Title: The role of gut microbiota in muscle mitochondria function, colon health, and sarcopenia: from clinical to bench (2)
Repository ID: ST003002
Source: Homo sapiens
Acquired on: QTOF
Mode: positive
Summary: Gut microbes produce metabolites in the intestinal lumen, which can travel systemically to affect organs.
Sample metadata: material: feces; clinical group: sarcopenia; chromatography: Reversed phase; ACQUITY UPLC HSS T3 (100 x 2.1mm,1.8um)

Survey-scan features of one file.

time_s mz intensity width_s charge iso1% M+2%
135 255.170 4.1e2 2 - - -
135 188.070 4.0e2 3 - - -
135 158.082 3.8e2 4 - - -
135 236.097 3.7e2 3 - - -
135 181.085 3.7e2 3 - - -
135 222.075 3.5e2 5 - - -
135 311.161 2.7e2 4 - - -
136 184.133 1.5e3 5 - - -
136 185.129 8.1e2 3 - - -
136 304.155 5.6e2 22 - - -
136 333.181 5.3e2 3 - - -
136 111.984 4.7e2 81 - - -
136 126.091 4.5e2 2 - - -
136 260.093 4.4e2 4 - - -
136 251.139 1.2e3 12 - - -
136 162.054 9.6e2 3 - - -
136 288.123 8.2e2 10 - - -
136 208.060 6.3e2 3 - - -
136 218.082 4.2e2 4 - - -
136 280.120 3.5e2 6 - - -
136 191.022 3.4e2 4 - - -
136 334.133 3.2e2 8 - - -
136 96.962 2.7e2 6 - - -
137 285.135 4.8e2 3 - - -
137 235.144 3.5e2 2 - - -
137 69.070 3.3e2 3 - - -
137 276.087 3.1e2 3 - - -
137 126.999 2.4e2 4 - - -
137 225.100 1.0e3 3 - - -
137 261.127 3.5e2 11 - - -
137 176.070 3.2e2 3 - - -
138 246.113 6.1e2 15 - - -
138 259.176 5.7e2 3 - - -
138 296.159 3.5e2 4 - - -
138 212.164 3.0e2 2 - - -
138 130.159 2.3e2 4 - - -
138 253.127 1.4e3 3 - - -
138 270.153 5.4e2 2 - - -
138 301.176 4.6e2 3 - - -
138 170.081 4.2e2 2 - - -
138 291.084 4.0e2 2 - - -
138 338.167 3.9e2 2 - - -
138 336.190 3.9e2 3 - - -
139 192.067 7.2e2 4 - - -
139 122.096 5.2e2 7 - - -
139 200.092 4.3e2 2 - - -
139 182.081 4.0e2 11 - - -
139 224.128 3.9e2 4 - - -
139 86.061 3.6e2 5 - - -
139 318.142 2.3e2 3 - - -
139 104.993 4.2e2 61 - - -
139 200.106 3.1e2 4 - - -
140 105.070 8.9e2 5 - - -
140 214.051 4.7e2 2 - - -
140 257.101 4.6e2 4 - - -
140 342.157 3.0e2 4 - - -
140 265.155 1.2e3 4 - - -
140 150.079 8.7e2 2 - - -
140 235.118 8.0e2 2 - - -
140 378.118 6.9e2 5 - - -
140 261.143 4.6e2 2 - - -
140 96.044 3.5e2 3 - - -
141 203.139 9.3e2 4 - - -
141 255.133 6.0e2 3 - - -
141 197.092 5.9e2 2 - - -
141 222.113 4.2e2 6 - - -
141 170.154 4.1e2 2 - - -
141 240.124 3.9e2 3 - - -
141 289.211 3.1e2 3 - - -
141 218.139 7.2e2 3 - - -
141 174.059 5.7e2 3 - - -
141 313.119 4.1e2 3 - - -
141 338.125 2.8e2 2 - - -
141 239.089 2.5e2 2 - - -
141 79.055 2.4e2 5 - - -
142 191.089 1.2e3 3 - - -
142 323.160 5.5e2 13 - - -
142 236.092 5.5e2 5 - - -
142 318.136 3.9e2 12 - - -
142 183.065 3.8e2 2 - - -
142 220.097 3.6e2 3 - - -
142 295.131 3.4e2 2 - - -
142 248.091 3.2e2 9 - - -
142 172.988 5.6e2 38 - - -
142 287.197 4.4e2 3 - - -
142 323.196 4.4e2 5 - - -
142 199.144 4.3e2 2 - - -
142 337.139 3.7e2 8 - - -
142 332.152 3.3e2 4 - - -
143 160.076 7.2e2 4 - - -
143 227.138 5.4e2 2 - - -
143 169.017 5.0e2 2 - - -
143 144.081 4.9e2 3 - - -
143 347.124 4.3e2 7 - - -
143 373.206 4.1e2 3 - - -
143 336.147 3.0e2 5 - - -
143 255.113 1.5e3 5 - - -
143 277.154 1.2e3 3 - - -
143 146.060 8.6e2 3 - - -
143 269.093 5.2e2 5 - - -
